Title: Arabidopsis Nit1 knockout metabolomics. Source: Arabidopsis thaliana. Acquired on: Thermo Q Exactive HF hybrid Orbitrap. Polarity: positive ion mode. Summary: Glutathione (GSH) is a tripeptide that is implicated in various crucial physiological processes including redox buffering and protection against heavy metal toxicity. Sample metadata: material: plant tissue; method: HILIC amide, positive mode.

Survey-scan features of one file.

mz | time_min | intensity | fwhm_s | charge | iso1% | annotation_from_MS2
79.0213 | 1.45 | 9.3e6 | 2 | 1 | 2 |
116.0530 | 1.47 | 2.4e7 | 3 | 1 | 5 | C5H10NS+
180.0513 | 1.47 | 1.9e7 | 3 | 1 | 6 | C6H14NOS2+
123.0553 | 1.50 | 8.7e7 | 2 | 1 | 7 |
220.1367 | 1.50 | 1.5e7 | 4 | 1 | 10 | C10H22NO2S+
102.0373 | 1.56 | 1.0e7 | 2 | 1 | 4 |
144.9823 | 1.60 | 4.7e7 | 2 | 1 | 5 |
186.2218 | 1.63 | 9.1e7 | 3 | 1 | 13 | C12H28N+
137.0632 | 1.88 | 9.9e6 | 2 | 1 | 6 | C5H13O2S+
239.0915 | 1.99 | 2.0e7 | 5 | 1 | 15 | C12H15O5+
441.1368 | 1.99 | 1.4e7 | 8 | 1 | 22 |
436.1816 | 2.00 | 2.7e8 | 8 | 1 | 21 |
457.1108 | 2.00 | 1.7e7 | 8 | 1 | 21 |
144.9822 | 2.03 | 9.7e6 | 5 | - | - |
192.0656 | 2.06 | 3.6e7 | 5 | 1 | 11 |
207.1382 | 2.11 | 4.8e7 | 6 | 1 | 14 | C13H19O2+
404.2283 | 2.11 | 3.7e7 | 6 | 1 | 21 | C19H34NO8+
302.1237 | 2.11 | 3.3e7 | 5 | 1 | 13 | C13H20NO7+
141.0039 | 2.11 | 2.8e7 | 6 | 1 | 4 |
225.1487 | 2.11 | 2.2e7 | 6 | 1 | 14 | C13H21O3+
285.0971 | 2.11 | 9.3e6 | 5 | 1 | 13 |
237.1124 | 2.14 | 3.3e7 | 5 | 1 | 14 | C13H17O4+
130.1592 | 2.15 | 1.3e8 | 3 | 1 | 0 |
209.1538 | 2.15 | 3.0e7 | 5 | 1 | 14 |
371.2068 | 2.15 | 3.0e7 | 5 | 1 | 20 |
137.0962 | 2.15 | 1.2e7 | 5 | 1 | 9 | C9H13O+
131.1625 | 2.15 | 1.2e7 | 2 | 1 | 3 |
298.0972 | 2.16 | 2.7e8 | 3 | 1 | 11 | 5'-methylthioadenosine, C11H15N5O3S [M+H]+
191.1432 | 2.16 | 3.9e7 | 5 | 1 | 14 |
133.1013 | 2.16 | 2.3e7 | 3 | 1 | 12 | C10H13+
136.0619 | 2.16 | 9.9e6 | 3 | 1 | 5 | C5H6N5+
144.9823 | 2.17 | 2.5e7 | 4 | 1 | 4 |
100.0758 | 2.18 | 9.0e6 | 14 | - | - |
133.1013 | 2.19 | 1.4e7 | 2 | - | - | C10H13+
359.1704 | 2.20 | 1.2e7 | 4 | 1 | 19 |
102.0551 | 2.23 | 1.9e7 | 8 | - | - |
352.1507 | 2.27 | 3.9e7 | 4 | 1 | 17 | C16H22N3O6+
369.1184 | 2.28 | 2.7e7 | 5 | 1 | 19 | C17H21O9+
288.1445 | 2.28 | 9.9e6 | 4 | 1 | 14 |
224.0767 | 2.30 | 9.5e6 | 18 | 1 | 7 | C7H14NO7+
127.0503 | 2.32 | 2.4e7 | 4 | 1 | 5 | Thymine, C5H6N2O2 [M+H]+
169.1898 | 2.35 | 3.6e7 | 3 | 1 | 7 |
103.0577 | 2.35 | 1.1e7 | 4 | - | - | C5H11S+
310.1650 | 2.36 | 3.2e8 | 2 | 1 | 17 | C16H24NO5 [M]+
368.0836 | 2.40 | 8.8e6 | 4 | 1 | 14 |
150.1428 | 2.44 | 2.2e8 | 3 | 1 | 7 |
91.0693 | 2.44 | 9.7e6 | 3 | 1 | 4 |
436.1817 | 2.47 | 7.5e7 | 6 | 1 | 21 |
165.0581 | 2.48 | 9.8e7 | 5 | 1 | 6 |
147.0475 | 2.49 | 1.1e8 | 5 | 1 | 6 |
119.0527 | 2.49 | 1.9e7 | 5 | 1 | 5 |
292.1030 | 2.51 | 1.6e7 | 5 | 1 | 11 | C11H18NO8+
298.0972 | 2.52 | 2.7e7 | 8 | 1 | 11 | 5'-methylthioadenosine, C11H15N5O3S [M+H]+
302.1237 | 2.53 | 1.5e7 | 6 | 1 | 14 | C13H20NO7+
128.1434 | 2.53 | 1.2e7 | 3 | 1 | 7 | C8H18N+
207.1382 | 2.55 | 2.9e7 | 8 | 1 | 14 | C13H19O2+
404.2283 | 2.55 | 2.5e7 | 7 | 1 | 21 | C19H34NO8+
225.1487 | 2.55 | 1.4e7 | 7 | 1 | 14 | C13H21O3+
102.1278 | 2.55 | 2.3e8 | 3 | 1 | 0 | C6H16N+
103.1311 | 2.55 | 1.5e7 | 3 | 1 | 3 |
127.0503 | 2.59 | 9.4e6 | 8 | 1 | 6 | Thymine, C5H6N2O2 [M+H]+
191.1432 | 2.60 | 9.2e6 | 6 | 1 | 15 |
81.0336 | 2.61 | 1.2e7 | 2 | - | - | C5H5O+
61.0399 | 2.63 | 2.1e7 | 4 | 1 | 1 |
278.1237 | 2.65 | 1.5e8 | 5 | 1 | 12 | C11H20NO7+
81.0336 | 2.65 | 2.2e7 | 4 | 1 | 7 | C5H5O+
247.1079 | 2.65 | 1.2e7 | 11 | 1 | 15 | N-Acetyltryptophan, C13H14N2O3 [M+H]+
299.0530 | 2.65 | 9.3e6 | 5 | 1 | 14 |
354.0679 | 2.74 | 1.3e8 | 4 | 1 | 14 |
369.1184 | 2.74 | 1.4e7 | 6 | 1 | 17 | C17H21O9+
387.1288 | 2.79 | 1.9e7 | 10 | - | - |
291.2359 | 2.83 | 1.4e7 | 3 | 1 | 15 |
225.0758 | 2.85 | 7.6e8 | 8 | 1 | 12 |
207.0653 | 2.85 | 3.6e8 | 8 | 1 | 12 | C11H11O4+
404.1555 | 2.85 | 1.1e8 | 7 | 1 | 19 |
425.0847 | 2.85 | 2.0e7 | 10 | - | - |
175.0391 | 2.85 | 1.1e7 | 8 | 1 | 9 | C10H7O3+
74.0965 | 2.90 | 2.5e7 | 2 | 1 | 5 |
231.1164 | 2.90 | 1.4e7 | 13 | 1 | 11 |
278.1237 | 2.93 | 8.0e7 | 6 | 1 | 12 | C11H20NO7+
130.0864 | 2.93 | 1.4e7 | 2 | 1 | 6 |
81.0336 | 2.95 | 1.0e7 | 3 | 1 | 6 | C5H5O+
147.0951 | 2.97 | 1.4e7 | 3 | 1 | 6 |
207.1381 | 2.98 | 1.2e8 | 7 | 1 | 14 |
387.2017 | 2.98 | 1.9e7 | 7 | 1 | 23 |
404.2282 | 2.98 | 1.6e7 | 7 | 1 | 22 | C19H34NO8+
216.1232 | 2.98 | 9.5e6 | 6 | 1 | 10 |
225.1486 | 2.99 | 1.1e7 | 7 | 1 | 13 |
60.0811 | 3.00 | 1.1e7 | 1 | - | - |
60.0811 | 3.01 | 3.1e7 | 2 | 1 | 4 |
160.0758 | 3.02 | 5.2e7 | 2 | 1 | 11 | C10H10NO+
104.1068 | 3.04 | 4.6e8 | 2 | - | - | C5H14NO [M]+
118.1227 | 3.04 | 2.9e7 | 2 | 1 | 7 |
113.1635 | 3.06 | 4.8e7 | 3 | 1 | 6 |
270.2026 | 3.07 | 2.7e8 | 2 | 1 | 10 |
105.1101 | 3.07 | 2.3e8 | 2 | 1 | 2 |
104.1069 | 3.07 | 4.0e9 | 2 | 1 | 0 | C5H14NO [M]+
105.1104 | 3.09 | 1.9e8 | 2 | 1 | 3 |
104.1113 | 3.10 | 2.4e7 | 3 | - | - |
103.0579 | 3.15 | 3.7e7 | 2 | 1 | 2 |
164.0741 | 3.19 | 2.2e7 | 8 | - | - |
354.0679 | 3.20 | 3.4e7 | 4 | 1 | 12 |
240.1443 | 3.21 | 2.4e7 | 10 | 1 | 8 | C9H22NO6+
223.1178 | 3.21 | 1.2e7 | 10 | - | - | C9H19O6+
147.0475 | 3.21 | 1.5e7 | 7 | - | - |
100.0758 | 3.21 | 9.4e6 | 3 | - | - |
100.1122 | 3.22 | 4.1e7 | 3 | 1 | 6 |
209.1538 | 3.25 | 2.1e7 | 8 | - | - | C13H21O2+
193.0497 | 3.25 | 1.6e7 | 6 | 1 | 9 |
355.1026 | 3.26 | 2.3e7 | 7 | 1 | 17 |
214.0898 | 3.28 | 1.3e8 | 10 | 1 | 11 |
151.0425 | 3.28 | 9.4e6 | 5 | 1 | 5 |
220.1181 | 3.29 | 5.5e8 | 6 | 1 | 10 | pantothenic acid, C9H17NO5 [M+H]+
128.0819 | 3.35 | 1.9e7 | 2 | 1 | 5 | C5H10N3O+
225.0758 | 3.36 | 3.9e8 | 7 | 1 | 12 |
207.0654 | 3.36 | 1.9e8 | 7 | 1 | 12 | C11H11O4+
404.1555 | 3.36 | 5.7e7 | 8 | 1 | 18 |
425.0847 | 3.37 | 1.7e7 | 9 | 1 | 18 |
130.0500 | 3.37 | 1.2e7 | 12 | - | - |
387.1289 | 3.37 | 1.0e7 | 8 | 1 | 20 |
404.2282 | 3.42 | 2.4e7 | 7 | 1 | 21 | C19H34NO8+
225.1484 | 3.42 | 1.7e7 | 8 | 1 | 15 |
189.1275 | 3.42 | 8.8e6 | 9 | 1 | 14 |
207.1381 | 3.42 | 1.0e8 | 9 | 1 | 14 |
192.0769 | 3.42 | 9.0e6 | 3 | 1 | 9 |
387.2016 | 3.44 | 1.4e7 | 11 | 1 | 21 |
138.0551 | 3.44 | 2.1e7 | 3 | 1 | 7 |
162.0551 | 3.44 | 1.0e7 | 3 | - | - | Indole-3-carboxylic acid, C9H7NO2 [M+H]+
162.0550 | 3.47 | 1.9e7 | 2 | - | - | Indole-3-carboxylic acid, C9H7NO2 [M+H]+
138.0551 | 3.47 | 1.9e7 | 5 | - | - |
162.0550 | 3.52 | 3.5e7 | 5 | 1 | 9 | Indole-3-carboxylic acid, C9H7NO2 [M+H]+
130.0652 | 3.55 | 3.3e7 | 3 | 1 | 10 |
159.0442 | 3.61 | 1.3e7 | 7 | 1 | 11 | C10H7O2+
355.1027 | 3.70 | 2.6e7 | 8 | 1 | 18 |
130.0500 | 3.70 | 2.2e7 | 26 | 1 | 5 | C5H8NO3+
171.0653 | 3.70 | 2.1e7 | 6 | 1 | 8 |
193.0498 | 3.70 | 1.7e7 | 8 | 1 | 11 |
209.1538 | 3.70 | 1.5e7 | 9 | 1 | 13 | C13H21O2+
404.2283 | 3.73 | 1.4e7 | 9 | 1 | 21 | C19H34NO8+
156.1133 | 3.73 | 1.1e7 | 10 | - | - | C7H14N3O+
138.0551 | 3.76 | 1.5e7 | 15 | - | - |
211.1332 | 3.78 | 9.6e6 | 1 | - | - |
378.1762 | 3.79 | 9.4e6 | 9 | 1 | 19 |
100.0758 | 3.84 | 9.5e6 | 76 | - | - |
289.0558 | 4.22 | 1.6e7 | 14 | 1 | 12 | C11H13O9+
360.1657 | 4.32 | 1.1e7 | 9 | 1 | 18 |
289.0920 | 4.33 | 1.3e7 | 10 | - | - | C12H17O8+
390.1762 | 4.35 | 1.3e7 | 9 | 1 | 19 | Syringin, C17H24O9 [M+NH4]+
193.0862 | 4.35 | 9.2e6 | 7 | 1 | 12 | C11H13O3+
136.0619 | 4.38 | 7.9e7 | 3 | - | - | C5H6N5+
136.0619 | 4.41 | 9.3e7 | 2 | - | - | C5H6N5+
162.0762 | 4.51 | 2.1e7 | 5 | 1 | 6 | C6H12NO4+
104.1071 | 4.58 | 2.2e7 | 11 | - | - | C5H14NO [M]+
124.0394 | 4.66 | 1.7e7 | 4 | 1 | 6 |
254.1236 | 4.66 | 1.4e7 | 6 | 1 | 10 | C9H20NO7+
298.1499 | 4.66 | 1.4e7 | 5 | 1 | 11 | C11H24NO8+
286.0924 | 4.66 | 1.2e7 | 7 | 1 | 13 | C12H16NO7+
117.0850 | 4.68 | 4.6e8 | 2 | - | - |
236.1139 | 4.69 | 4.4e7 | 8 | 1 | 10 | C10H22NOS2+
398.1670 | 4.71 | 2.9e7 | 8 | 1 | 19 |
117.0850 | 4.72 | 5.5e8 | 4 | 1 | 4 |
233.1630 | 4.72 | 2.8e7 | 4 | 1 | 8 |
124.0394 | 4.72 | 9.8e6 | 4 | - | - |
104.1070 | 4.76 | 1.8e8 | 4 | - | - | C5H14NO [M]+
118.0884 | 4.77 | 9.1e6 | 2 | - | - |
268.1043 | 4.78 | 4.4e7 | 5 | 1 | 9 |
100.0758 | 4.78 | 9.3e6 | 7 | - | - |
305.1209 | 4.81 | 1.1e7 | 5 | 1 | 13 |
300.1656 | 4.82 | 4.0e7 | 7 | 1 | 13 | C11H26NO8+
104.1069 | 4.83 | 7.1e8 | 4 | 1 | 0 | C5H14NO [M]+
404.1919 | 4.86 | 1.4e7 | 5 | 1 | 21 | C18H30NO9+
117.0851 | 4.88 | 9.4e6 | 4 | - | - |
579.1712 | 4.90 | 2.0e7 | 5 | 1 | 30 | Kaempferitrin, C27H30O14 [M+H]+
222.0983 | 4.93 | 2.5e7 | 4 | 1 | 8 |
384.1512 | 4.93 | 1.6e7 | 4 | 1 | 16 |
141.0659 | 4.93 | 1.3e7 | 5 | 1 | 7 |
104.1069 | 4.94 | 4.8e8 | 3 | - | - | C5H14NO [M]+
113.1635 | 4.98 | 2.9e7 | 2 | 1 | 4 |
104.1069 | 5.01 | 2.9e9 | 6 | 1 | 0 |
398.1669 | 5.01 | 3.9e7 | 3 | 1 | 20 |
105.1102 | 5.01 | 1.6e8 | 6 | 1 | 2 |
236.1140 | 5.01 | 5.9e7 | 3 | 1 | 10 | C10H22NOS2+
358.0902 | 5.06 | 1.4e7 | 3 | 1 | 13 | C13H21KNO8+
342.1163 | 5.06 | 1.1e7 | 3 | 1 | 18 | C13H21NNaO8+
193.1259 | 5.09 | 1.1e8 | 4 | 1 | 9 | C9H21O2S+
355.1789 | 5.09 | 5.5e7 | 4 | 1 | 16 |
579.1713 | 5.09 | 1.0e7 | 3 | 1 | 28 | Kaempferitrin, C27H30O14 [M+H]+
158.0813 | 5.11 | 2.3e8 | 6 | 1 | 8 |
337.1608 | 5.11 | 8.1e7 | 6 | 1 | 16 | C13H25N2O8+
320.1343 | 5.11 | 3.6e7 | 6 | 1 | 15 | C13H22NO8+
112.0758 | 5.11 | 1.1e7 | 5 | 1 | 8 |
160.0758 | 5.14 | 3.7e7 | 5 | - | - |
222.0983 | 5.15 | 2.7e7 | 3 | 1 | 9 |
384.1513 | 5.15 | 2.0e7 | 3 | 1 | 15 |
423.1799 | 5.19 | 1.4e7 | 3 | 1 | 20 | C17H31N2O8S+
254.0847 | 5.21 | 1.1e7 | 3 | 1 | 12 | C12H16NO3S+
416.1376 | 5.21 | 9.4e6 | 3 | 1 | 22 |
272.1131 | 5.21 | 1.3e7 | 5 | 1 | 13 | C12H18NO6+
343.0996 | 5.23 | 2.3e7 | 4 | 1 | 12 | C11H23N2O6S2+
160.0758 | 5.24 | 4.6e7 | 3 | - | - | C10H10NO+
